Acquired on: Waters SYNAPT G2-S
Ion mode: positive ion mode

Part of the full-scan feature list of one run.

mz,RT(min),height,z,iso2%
255.280,7.95,4.9e2,-,-
279.233,7.96,7.2e2,-,-
376.356,7.96,4.0e2,-,-
397.162,7.98,5.6e2,-,-
241.216,7.98,4.4e2,-,-
314.284,8.00,1.6e3,1,-
388.342,8.00,4.9e2,-,-
298.347,8.02,1.6e3,-,-
413.268,8.02,1.0e3,-,-
374.342,8.03,8.8e2,-,-
468.345,8.05,1.2e3,-,-
296.295,8.07,3.0e3,-,-
508.339,8.07,8.2e2,-,-
306.280,8.07,6.3e2,-,-
282.278,8.07,4.5e2,-,-
212.237,8.10,1.3e3,-,-
277.216,8.10,1.3e3,-,-
357.170,8.10,1.2e3,-,-
413.136,8.10,8.2e2,1,-
119.086,8.10,7.4e2,-,-
239.092,8.10,4.3e2,-,-
381.110,8.11,2.9e3,1,9
163.076,8.11,1.4e3,-,-
105.033,8.11,7.4e2,-,-
561.230,8.13,1.8e3,-,-
335.219,8.13,1.6e3,1,-
555.292,8.13,1.4e3,-,-
577.202,8.13,1.3e3,-,-
587.868,8.13,7.7e2,-,-
537.281,8.13,7.4e2,1,-
351.193,8.13,6.8e2,-,-
269.209,8.15,1.7e3,-,-
313.274,8.15,1.4e3,-,-
565.353,8.15,1.1e3,-,-
543.338,8.15,9.8e2,-,-
672.413,8.15,7.1e2,-,-
437.206,8.16,8.0e3,-,-
299.162,8.16,5.1e3,-,-
776.537,8.16,2.7e3,1,-
429.282,8.16,2.4e3,-,-
314.342,8.16,2.3e3,-,-
199.073,8.16,1.7e3,-,-
820.563,8.16,1.4e3,1,17
796.410,8.16,5.1e2,1,-
385.258,8.16,4.6e2,-,-
521.326,8.16,4.2e2,-,-
688.483,8.18,8.3e3,1,8
395.206,8.18,6.6e3,-,-
732.510,8.18,5.3e3,1,10
467.226,8.18,1.3e3,-,-
445.259,8.18,1.0e3,-,-
225.113,8.18,9.3e2,-,-
580.295,8.18,7.8e2,-,-
485.256,8.18,7.6e2,-,-
753.438,8.18,5.9e2,1,-
468.354,8.18,4.9e2,-,-
864.581,8.18,4.6e2,1,-
240.269,8.20,8.0e3,-,-
473.308,8.20,6.5e3,1,-
227.201,8.20,4.5e3,1,-
489.282,8.20,3.3e3,1,-
451.326,8.20,2.2e3,1,-
605.388,8.20,1.6e3,1,-
665.386,8.20,1.6e3,1,-
149.023,8.20,1.2e3,-,-
488.358,8.20,1.1e3,-,-
709.411,8.20,8.7e2,1,-
693.438,8.20,6.1e2,-,-
671.460,8.20,5.5e2,1,-
345.263,8.20,5.1e2,-,-
520.332,8.20,4.7e2,-,-
797.462,8.20,4.4e2,-,-
469.187,8.20,4.1e2,-,-
495.352,8.22,7.7e3,-,-
533.307,8.22,6.1e3,1,19
522.355,8.22,5.2e3,-,-
512.379,8.22,4.4e3,1,-
577.334,8.22,3.9e3,1,19
583.404,8.22,2.8e3,1,11
621.359,8.22,2.3e3,1,18
283.263,8.22,2.0e3,1,-
627.430,8.22,1.5e3,1,-
649.413,8.22,1.1e3,1,-
962.415,8.22,8.6e2,-,-
978.390,8.22,6.8e2,-,-
317.210,8.22,5.6e2,-,-
539.378,8.23,7.3e3,1,3
561.360,8.23,6.4e3,1,9
286.311,8.25,2.8e3,1,-
301.141,8.27,5.6e3,-,-
579.291,8.27,1.2e3,-,-
270.315,8.27,4.4e2,-,-
372.347,8.30,3.8e3,1,-
480.308,8.30,3.6e3,-,-
400.343,8.30,1.7e3,1,-
320.256,8.30,1.2e3,-,-
462.294,8.30,7.7e2,-,-
339.291,8.30,5.0e2,-,-
581.304,8.30,4.0e2,-,-
544.336,8.32,4.4e3,-,-
104.107,8.32,6.6e2,-,-
263.237,8.32,5.8e2,-,-
485.262,8.32,4.3e2,-,-
255.233,8.32,4.2e2,-,-
304.300,8.34,1.6e3,1,-
504.342,8.34,1.3e3,-,-
796.416,8.34,5.7e2,-,-
544.457,8.36,1.3e3,1,-
428.373,8.36,1.0e3,1,-
279.231,8.36,7.6e2,-,-
378.261,8.36,7.0e2,1,-
319.224,8.36,6.8e2,-,-
394.236,8.38,5.0e2,-,-
565.386,8.40,2.5e3,1,9
549.411,8.40,2.4e3,-,-
240.270,8.40,5.9e2,-,-
688.468,8.40,4.2e2,-,-
349.235,8.40,4.2e2,-,-
614.446,8.42,2.5e3,1,-
570.420,8.43,3.5e3,-,-
416.373,8.43,1.3e3,1,-
464.314,8.43,9.5e2,-,-
556.440,8.43,5.4e2,-,-
227.201,8.45,5.0e3,1,-
810.558,8.45,4.5e2,-,-
550.344,8.45,4.2e2,-,-
508.375,8.47,5.4e3,1,-
358.368,8.47,2.9e3,1,-
613.058,8.47,2.7e3,-,-
283.224,8.47,2.6e3,-,-
355.245,8.47,1.8e3,-,-
600.465,8.47,5.4e2,-,-
766.532,8.47,5.3e2,-,-
542.427,8.47,5.2e2,-,-
597.082,8.48,4.1e3,-,-
510.353,8.48,1.2e3,-,-
722.503,8.48,1.1e3,-,-
730.494,8.48,7.5e2,-,-
449.265,8.48,7.3e2,-,-
327.250,8.48,7.0e2,-,-
314.341,8.48,6.5e2,-,-
686.469,8.48,6.5e2,1,-
350.255,8.48,3.8e2,-,-
450.271,8.48,3.7e2,-,-
634.452,8.50,1.7e3,1,-
678.478,8.50,1.4e3,-,-
369.384,8.50,1.2e3,1,-
313.274,8.50,1.2e3,-,-
468.389,8.50,5.0e2,1,-
590.425,8.52,3.5e3,1,-
313.214,8.52,2.1e3,1,-
598.412,8.52,7.6e2,-,-
642.441,8.52,7.1e2,-,-
291.232,8.52,6.1e2,-,-
329.189,8.52,5.8e2,-,-
269.247,8.52,4.0e2,-,-
331.224,8.54,2.8e3,1,-
546.400,8.54,2.7e3,1,-
502.373,8.54,2.7e3,1,-
485.346,8.54,8.8e2,-,-
271.154,8.54,6.1e2,-,-
458.347,8.55,1.7e3,-,-
375.251,8.55,1.5e3,1,-
441.320,8.55,1.3e3,-,-
397.294,8.55,1.0e3,-,-
347.198,8.55,6.8e2,-,-
227.128,8.55,6.4e2,-,-
391.225,8.55,6.4e2,-,-
566.382,8.59,3.8e3,1,-
350.267,8.59,1.8e3,-,-
268.300,8.59,1.6e3,-,-
556.407,8.59,8.9e2,-,-
254.249,8.59,6.4e2,-,-
309.204,8.60,8.0e2,-,-
529.374,8.60,4.8e2,-,-
372.347,8.60,4.5e2,-,-
363.250,8.63,1.9e3,1,-
379.224,8.63,9.9e2,-,-
550.415,8.63,7.2e2,-,-
282.279,8.65,1.0e3,-,-
283.263,8.65,7.8e2,-,-
401.236,8.65,6.8e2,-,-
790.586,8.65,5.8e2,-,-
305.245,8.65,5.5e2,-,-
383.314,8.65,4.5e2,-,-
297.240,8.67,2.4e3,-,-
556.448,8.67,5.1e2,-,-
334.338,8.67,4.0e2,-,-
489.281,8.68,4.5e2,-,-
536.389,8.68,3.8e2,-,-
732.546,8.70,1.8e3,-,-
428.373,8.70,1.4e3,-,-
369.349,8.70,6.8e2,-,-
312.362,8.72,7.4e3,1,-
400.378,8.72,3.9e3,1,-
688.519,8.72,2.7e3,1,-
517.339,8.72,5.2e2,-,-
688.422,8.72,4.7e2,-,-
600.467,8.74,6.0e3,1,-
644.493,8.74,3.0e3,-,-
